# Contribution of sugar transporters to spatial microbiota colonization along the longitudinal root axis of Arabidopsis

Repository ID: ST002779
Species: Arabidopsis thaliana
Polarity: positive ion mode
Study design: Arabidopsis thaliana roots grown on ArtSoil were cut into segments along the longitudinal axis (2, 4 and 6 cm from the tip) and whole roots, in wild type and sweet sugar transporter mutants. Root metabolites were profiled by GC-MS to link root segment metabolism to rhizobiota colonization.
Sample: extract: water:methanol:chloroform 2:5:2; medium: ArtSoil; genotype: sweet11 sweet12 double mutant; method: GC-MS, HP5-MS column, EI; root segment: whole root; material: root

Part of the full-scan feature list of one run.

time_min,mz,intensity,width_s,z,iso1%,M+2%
5.12,170.0,1.8e3,2,-,-,-
5.12,227.0,1.3e3,1,-,-,-
5.15,89.0,1.0e4,1,-,-,-
5.15,161.0,1.5e3,1,-,-,-
5.15,119.0,6.9e3,1,-,-,-
5.15,160.0,4.5e3,1,-,-,-
5.15,144.0,2.7e3,2,-,-,-
5.16,116.0,3.6e3,2,-,-,-
5.16,114.0,2.5e3,2,-,-,-
5.17,100.0,1.1e4,2,-,-,-
5.17,141.0,7.8e3,1,1,16,-
5.17,99.0,7.6e3,1,-,-,-
5.17,157.0,7.2e3,1,1,21,25
5.17,71.1,6.3e3,2,-,-,-
5.17,111.0,5.0e3,2,-,-,-
5.17,156.0,3.9e3,2,-,-,-
5.17,64.9,2.9e3,2,-,-,-
5.17,84.0,2.5e3,2,-,-,-
5.17,237.0,2.2e3,1,1,26,29
5.18,88.0,1.0e4,2,-,-,-
5.18,81.0,8.3e3,2,-,-,-
5.18,115.0,5.8e3,2,-,-,-
5.18,121.0,5.6e3,1,-,-,-
5.18,102.0,4.3e3,3,-,-,-
5.18,96.5,3.9e3,1,-,-,-
5.18,109.0,3.8e3,2,-,-,-
5.18,122.9,2.5e3,1,-,-,-
5.18,68.0,1.3e3,5,-,-,-
5.22,89.0,8.9e3,1,-,-,-
5.22,99.0,1.9e3,2,-,-,-
5.23,221.0,2.9e3,1,1,27,-
5.23,235.0,1.5e3,1,-,-,-
5.24,142.0,1.4e3,2,-,-,-
5.28,173.1,3.0e3,1,-,-,-
5.28,178.0,2.4e3,1,-,-,-
5.29,205.0,1.3e3,2,-,-,-
5.30,105.0,5.1e3,2,-,-,-
5.30,106.0,5.3e3,2,-,-,-
5.34,189.1,6.6e3,1,1,22,-
5.35,159.0,1.1e4,1,-,-,-
5.35,220.0,2.0e3,1,-,-,-
5.36,61.0,5.6e3,4,-,-,-
5.36,62.0,2.7e3,2,-,-,-
5.36,65.0,1.5e3,4,-,-,-
5.37,100.0,9.2e3,1,-,-,-
5.37,112.0,6.2e3,1,-,-,-
5.37,116.0,5.6e3,1,-,-,-
5.37,97.0,5.6e3,2,-,-,-
5.37,92.0,5.0e3,1,-,-,-
5.37,198.0,4.9e3,1,-,-,-
5.37,102.0,2.9e3,4,-,-,-
5.37,228.1,2.3e3,1,-,-,-
5.37,160.0,1.9e3,2,-,-,-
5.38,169.9,1.3e3,2,-,-,-
5.39,96.0,6.9e3,1,-,-,-
5.39,87.0,6.5e3,3,-,-,-
5.39,105.0,5.8e3,4,-,-,-
5.39,83.0,2.2e3,2,-,-,-
5.39,114.0,1.6e3,3,-,-,-
5.39,177.1,1.0e4,1,1,14,-
5.39,125.0,9.8e3,1,-,-,-
5.39,123.0,9.2e3,1,-,-,-
5.39,156.0,8.1e3,1,-,-,-
5.39,137.0,6.5e3,1,1,16,-
5.39,124.0,4.1e3,1,-,-,-
5.39,71.0,4.0e3,4,-,-,-
5.39,181.0,2.6e3,1,-,-,-
5.39,111.0,2.4e3,3,-,-,-
5.39,217.0,2.1e3,3,-,-,-
5.39,94.0,1.3e3,2,-,-,-
5.40,101.0,4.9e3,2,-,-,-
5.41,115.0,4.4e3,4,-,-,-
5.41,228.0,2.2e3,1,-,-,-
5.41,117.0,7.3e3,5,-,-,-
5.41,251.0,3.6e3,1,1,26,19
5.41,190.0,1.8e3,1,-,-,-
5.42,265.0,1.0e4,1,1,23,18
5.42,248.9,4.5e3,1,-,-,-
5.42,249.9,1.4e3,1,-,-,-
5.42,247.0,1.4e3,1,1,27,-
5.42,178.9,1.2e3,2,-,-,-
5.42,175.0,8.6e3,1,1,22,-
5.42,262.1,8.2e3,1,-,-,-
5.42,189.0,5.6e3,1,-,-,-
5.42,206.0,3.2e3,1,-,-,-
5.42,174.0,2.1e3,1,-,-,-
5.42,145.1,1.8e3,2,-,-,-
5.42,159.1,6.2e3,1,-,-,-
5.42,95.0,2.0e3,5,-,-,-
5.44,140.0,2.4e3,2,-,-,-
5.48,216.0,1.0e4,1,1,22,8
5.48,93.0,6.7e3,1,-,-,-
5.48,61.0,5.4e3,1,-,-,-
5.48,198.0,1.3e3,1,-,-,-
5.49,89.0,8.9e3,2,-,-,-
5.49,119.0,3.8e3,2,-,-,-
5.49,99.0,2.4e3,1,-,-,-
5.49,146.1,4.2e3,5,-,-,-
5.52,137.9,1.8e3,1,-,-,-
5.52,243.0,1.8e3,1,-,-,-
5.54,235.1,3.9e3,1,1,26,17
5.54,111.0,4.2e3,1,-,-,-
5.54,125.0,4.1e3,1,-,-,-
5.54,142.1,3.6e3,1,-,-,-
5.54,169.0,1.4e3,2,-,-,-
5.54,170.0,8.0e3,1,1,20,8
5.54,169.1,2.1e3,1,-,-,-
5.56,161.0,2.4e3,1,1,19,-
5.56,90.0,2.8e3,1,-,-,-
5.57,84.1,1.0e4,2,-,-,-
5.57,61.0,4.2e3,2,-,-,-
5.57,85.1,3.1e3,3,-,-,-
5.57,190.1,2.7e3,1,-,-,-
5.59,251.0,3.1e3,1,1,26,22
5.59,223.0,2.0e3,1,1,19,11
5.59,209.0,1.8e3,2,1,24,-
5.60,208.0,2.7e3,2,-,-,-
5.60,128.0,8.2e3,2,-,-,-
5.60,129.0,1.8e3,10,-,-,-
5.64,193.0,1.7e3,2,-,-,-
5.64,248.9,2.8e3,1,-,-,-
5.65,265.0,3.4e3,1,1,31,-
5.65,157.1,1.8e3,1,-,-,-
5.65,176.0,1.8e3,2,-,-,-
5.66,143.9,1.7e3,2,-,-,-
5.66,115.9,1.6e3,3,-,-,-
5.67,82.0,5.2e3,2,-,-,-
5.67,83.1,5.5e3,2,-,-,-
5.68,84.1,1.1e4,1,-,-,-
5.68,85.1,3.8e3,1,-,-,-
5.68,61.0,5.2e3,2,-,-,-
5.68,190.1,2.1e3,2,-,-,-
5.69,90.0,2.1e3,3,-,-,-
5.69,146.1,3.5e3,5,-,-,-
5.69,204.1,2.7e3,1,-,-,-
5.70,120.0,1.3e3,3,-,-,-
5.70,119.0,7.7e3,1,-,-,-
5.74,160.0,3.3e3,2,-,-,-
5.74,188.0,1.3e3,2,-,-,-
5.76,167.0,7.2e3,2,1,17,10
5.76,155.0,5.8e3,2,1,19,15
5.76,163.0,5.6e3,2,1,21,13
5.76,220.0,5.0e3,1,-,-,-
5.76,137.0,4.3e3,1,-,-,-
5.76,212.0,3.7e3,1,1,20,-
5.76,274.0,3.6e3,1,1,28,16
5.76,221.0,1.9e3,2,1,25,16
5.76,151.0,1.6e3,2,-,-,-
5.76,137.9,1.3e3,1,-,-,-
5.78,218.0,1.3e3,2,-,-,-
5.78,177.0,1.6e3,1,-,-,-
5.79,111.0,1.5e3,2,-,-,-
5.79,84.1,1.5e3,2,-,-,-
5.80,113.0,3.2e3,2,-,-,-
5.80,129.1,4.1e3,3,-,-,-
5.81,112.0,1.5e3,1,-,-,-
5.81,99.1,6.1e3,1,-,-,-
5.81,98.0,4.1e3,1,-,-,-
5.81,87.0,4.1e3,2,-,-,-
5.81,71.1,3.9e3,2,-,-,-
5.81,83.0,2.1e3,2,-,-,-
5.83,102.0,1.1e4,4,-,-,-
5.84,89.0,3.2e3,2,-,-,-
5.85,163.0,2.4e3,2,-,-,-
5.85,251.0,4.1e3,1,1,11,9
5.86,98.0,2.3e3,3,-,-,-
5.87,136.0,5.9e3,2,-,-,-
5.87,151.0,2.3e3,3,-,-,-
5.87,137.0,1.3e3,1,-,-,-
5.87,150.0,4.8e3,2,-,-,-
5.88,175.0,3.8e3,2,1,20,-
5.88,160.0,1.5e3,1,-,-,-
5.88,219.1,2.9e3,2,-,-,-
5.90,262.0,1.3e3,1,-,-,-
5.91,68.0,1.3e3,2,-,-,-
5.92,179.0,1.7e3,1,-,-,-
5.95,137.0,2.8e3,1,-,-,-
5.95,95.0,2.2e3,2,-,-,-
5.95,99.0,1.7e3,2,-,-,-
5.95,82.0,1.5e3,3,-,-,-
5.95,122.0,1.1e4,2,1,14,10
5.95,136.0,6.9e3,2,-,-,-
5.95,97.0,4.4e3,2,-,-,-
5.95,83.0,2.4e3,2,-,-,-
5.95,98.0,2.2e3,2,-,-,-
5.95,138.0,2.2e3,1,-,-,-
5.95,92.0,2.0e3,2,-,-,-
5.95,65.0,1.5e3,3,-,-,-
5.95,84.0,1.5e3,3,-,-,-
5.96,197.0,3.8e3,1,1,19,-
5.96,241.0,3.6e3,1,1,21,-
5.96,120.0,3.2e3,1,-,-,-
5.96,68.1,1.4e3,1,-,-,-
5.97,139.0,1.9e3,1,-,-,-
5.97,181.0,8.3e3,1,1,10,-
5.97,193.0,5.1e3,1,1,21,13
5.97,263.0,3.5e3,1,1,25,-
5.97,112.0,3.5e3,1,-,-,-
5.97,281.0,2.7e3,2,1,26,19
5.97,177.0,2.6e3,1,-,-,-
5.97,140.0,2.3e3,1,-,-,-
5.97,180.0,2.0e3,1,-,-,-
5.97,211.0,1.7e3,1,-,-,-
5.97,189.9,1.2e3,2,-,-,-
5.97,162.9,1.2e3,2,-,-,-
5.98,279.1,9.0e3,1,1,28,-
5.98,189.0,4.5e3,1,-,-,-
5.98,247.0,4.4e3,1,1,29,-
5.98,265.0,2.5e3,1,-,-,-
5.98,205.0,1.9e3,1,-,-,-
5.98,202.9,1.6e3,1,-,-,-
5.98,248.9,1.5e3,1,1,29,-
5.98,85.0,1.4e3,4,-,-,-
6.00,154.0,4.9e3,1,-,-,-
6.00,113.1,4.3e3,2,-,-,-
6.00,97.0,3.9e3,2,-,-,-
6.00,71.1,3.1e3,2,-,-,-
6.00,171.1,4.1e3,1,1,20,-
6.00,115.0,3.8e3,2,-,-,-
6.00,87.0,3.2e3,3,-,-,-
6.01,155.0,2.2e3,1,-,-,-
6.02,217.1,1.4e3,2,-,-,-
6.06,99.0,1.9e3,2,-,-,-
6.07,156.9,1.5e3,1,-,-,-
6.07,98.0,1.6e3,3,-,-,-
6.11,174.0,4.7e3,1,1,14,-
6.11,228.1,6.8e3,1,-,-,-
6.11,111.0,1.3e3,2,-,-,-
6.11,128.0,5.6e3,1,-,-,-
6.11,97.1,5.5e3,1,-,-,-
6.12,95.0,2.5e3,2,-,-,-
6.14,71.1,3.1e3,5,-,-,-
6.15,151.0,1.2e4,2,1,17,7
6.15,166.1,3.9e3,1,1,15,-
6.15,85.0,2.2e3,2,-,-,-
6.17,96.0,2.7e3,2,-,-,-
6.17,178.9,1.6e3,2,-,-,-
6.17,176.0,1.6e3,1,-,-,-
6.17,164.9,1.4e3,2,-,-,-
6.17,133.0,9.3e3,2,-,-,-
6.17,193.0,8.9e3,1,1,21,12
6.17,189.0,8.8e3,1,1,22,-
6.17,247.0,7.3e3,1,1,28,-
6.17,263.0,5.4e3,1,1,28,-
6.17,265.0,5.1e3,1,1,27,23
6.17,177.0,4.8e3,2,-,-,-
6.17,140.0,3.4e3,2,-,-,-
6.17,205.0,2.8e3,2,-,-,-
6.17,175.0,2.7e3,1,-,-,-
6.17,203.0,2.6e3,1,-,-,-
6.17,211.0,2.3e3,1,-,-,-
6.17,162.9,1.9e3,1,-,-,-
6.17,124.0,1.9e3,2,-,-,-
6.17,299.0,1.7e3,1,1,26,-
6.18,174.1,1.0e4,1,-,-,-
6.18,249.0,2.6e3,1,1,15,14
6.20,187.0,3.9e3,1,1,20,-
6.20,136.0,3.2e3,2,-,-,-
6.20,104.0,2.9e3,2,-,-,-
6.20,256.0,2.2e3,1,1,25,-
6.20,259.0,2.0e3,1,1,19,-
6.20,145.0,2.0e3,3,-,-,-
6.20,114.0,1.5e3,2,-,-,-
6.20,304.0,1.7e3,1,1,27,-
6.23,151.0,1.4e3,2,-,-,-
6.23,177.0,1.3e3,1,-,-,-
6.23,66.9,3.8e3,2,-,-,-
6.23,61.0,3.6e3,2,-,-,-
6.23,87.0,3.3e3,2,-,-,-
6.23,100.0,3.0e3,3,-,-,-
6.23,88.9,2.5e3,2,-,-,-
6.23,234.0,1.3e3,1,1,21,-
6.23,101.0,5.3e3,2,-,-,-
6.23,102.0,4.6e3,1,-,-,-
6.23,129.0,4.5e3,2,-,-,-
6.23,115.0,3.9e3,2,-,-,-
6.23,175.0,2.9e3,1,1,21,-
6.23,203.0,2.4e3,1,-,-,-
6.24,228.0,2.5e3,2,1,15,-
6.28,285.0,1.4e3,1,1,23,-
6.29,174.1,8.6e3,1,-,-,-
6.29,189.0,1.3e3,2,-,-,-
6.30,221.0,4.0e3,1,1,26,16
6.31,197.1,2.4e3,1,-,-,-
6.31,251.0,2.5e3,1,1,20,13
6.33,129.0,3.8e3,2,-,-,-
6.33,145.0,2.4e3,1,-,-,-
6.33,83.0,2.2e3,2,-,-,-
6.33,116.0,1.7e3,2,-,-,-
6.33,132.0,5.7e3,2,-,-,-
6.37,105.0,4.1e3,2,-,-,-
6.37,120.0,1.4e3,2,-,-,-
6.38,192.0,1.6e3,2,-,-,-
6.38,161.0,7.4e3,1,1,19,12
6.38,95.0,2.0e3,2,-,-,-
6.39,133.0,1.0e4,1,-,-,-
6.39,81.0,3.5e3,2,-,-,-
6.39,192.9,3.3e3,2,1,22,14
6.39,281.1,5.3e3,2,1,22,14
6.39,237.0,3.2e3,1,-,-,-
6.43,124.0,1.4e3,2,-,-,-
6.45,173.1,4.0e3,1,1,16,-
6.46,109.0,1.5e3,4,-,-,-
6.47,201.1,1.1e4,2,1,23,8
6.47,145.0,6.8e3,2,-,-,-
6.47,117.0,6.1e3,2,-,-,-
6.47,160.1,5.9e3,1,1,17,8
6.47,144.0,3.3e3,2,-,-,-
6.47,129.0,2.7e3,3,-,-,-
6.47,83.1,3.9e3,2,-,-,-
6.47,98.1,3.4e3,2,-,-,-
6.47,159.0,1.4e3,2,-,-,-
6.52,154.0,5.8e3,1,1,14,25
6.53,170.0,9.0e3,1,1,11,4
6.53,288.0,1.3e3,1,-,-,-
6.53,120.0,3.0e3,1,-,-,-
6.53,191.0,2.3e3,2,-,-,-
6.54,217.0,4.2e3,1,1,23,13
6.54,102.0,2.5e3,2,-,-,-
6.55,121.0,1.3e3,2,1,16,-
6.58,117.0,5.7e3,2,-,-,-
6.58,173.0,4.4e3,1,1,20,-
6.58,144.1,1.9e3,1,-,-,-
6.58,155.9,1.3e3,2,-,-,-
6.58,155.0,3.6e3,2,-,-,-
6.62,187.1,2.1e3,2,1,21,-
6.63,146.0,2.8e3,3,-,-,-
6.63,280.0,1.8e3,1,-,-,-
6.63,296.0,1.7e3,1,1,15,-
6.63,117.0,1.0e4,2,-,-,-
6.63,129.0,7.6e3,1,-,-,-
6.63,115.0,6.5e3,2,-,-,-
6.63,143.0,6.1e3,2,-,-,-
6.63,109.1,4.2e3,2,-,-,-
6.63,71.1,3.3e3,2,-,-,-
6.63,198.0,2.9e3,1,-,-,-
6.63,95.1,2.4e3,2,-,-,-
6.63,61.0,2.3e3,3,-,-,-
6.63,84.0,2.1e3,2,-,-,-
6.63,144.0,1.9e3,2,-,-,-
6.63,99.0,1.4e3,2,-,-,-
6.64,145.0,1.1e4,1,-,-,-
6.64,159.0,9.6e3,1,-,-,-
6.64,113.0,8.7e3,1,1,14,-
6.64,70.1,4.2e3,2,-,-,-
6.64,160.1,4.1e3,1,-,-,-
6.64,111.1,3.8e3,2,-,-,-
6.64,173.0,3.1e3,2,-,-,-
6.64,85.0,2.6e3,2,-,-,-
6.64,161.0,1.3e3,1,-,-,-
6.68,152.0,2.7e3,1,-,-,-
6.68,151.0,5.7e3,1,-,-,-
6.68,89.0,2.1e3,2,-,-,-
6.68,274.0,1.8e3,1,1,23,-
6.68,112.0,1.6e3,1,-,-,-
6.70,190.1,5.4e3,2,-,-,-
6.70,100.0,3.7e3,2,-,-,-
6.70,218.1,3.4e3,2,1,26,14
6.70,191.0,2.4e3,3,-,-,-
6.70,128.0,2.3e3,2,-,-,-
6.70,86.0,2.1e3,5,-,-,-
6.70,101.0,1.7e3,4,-,-,-
6.70,101.9,1.5e3,2,-,-,-
6.71,93.9,1.8e3,2,-,-,-
6.71,114.0,1.4e3,2,-,-,-
6.71,204.0,4.6e3,1,-,-,-
6.73,174.0,1.3e3,2,-,-,-
6.76,217.0,1.7e3,2,-,-,-
6.80,155.0,4.4e3,2,-,-,-
6.87,88.0,4.4e3,2,-,-,-
6.87,208.9,2.0e3,2,-,-,-
6.87,155.0,1.1e4,2,1,14,9
6.87,225.0,1.0e4,1,1,27,14
6.87,332.1,7.2e3,1,1,28,19
6.87,278.1,6.2e3,1,1,21,14
6.87,105.0,5.8e3,2,-,-,-
6.87,205.0,4.3e3,1,1,25,-
6.87,150.9,1.9e3,2,-,-,-
6.88,103.0,7.0e3,2,-,-,-
6.88,221.0,5.7e3,2,1,25,17
6.88,204.0,5.2e3,1,-,-,-
6.88,71.1,3.2e3,2,-,-,-
6.88,176.0,3.0e3,1,-,-,-
6.88,104.0,2.0e3,2,-,-,-
6.88,112.1,4.6e3,2,-,-,-
6.88,100.0,2.5e3,2,-,-,-
6.89,124.1,1.1e4,1,1,13,-
6.89,67.0,9.1e3,2,-,-,-
6.89,95.1,8.5e3,2,-,-,-
6.89,138.1,8.4e3,2,-,-,-
6.89,141.1,6.8e3,2,1,14,-
6.89,94.0,6.6e3,1,-,-,-
6.89,93.0,4.3e3,2,-,-,-
6.89,101.0,3.9e3,2,-,-,-
6.89,114.0,2.6e3,2,-,-,-
6.89,113.0,2.3e3,2,-,-,-
6.89,122.1,1.1e4,1,-,-,-
6.89,81.0,9.3e3,2,-,-,-
6.89,123.1,6.5e3,1,-,-,-
6.89,80.1,6.4e3,2,-,-,-
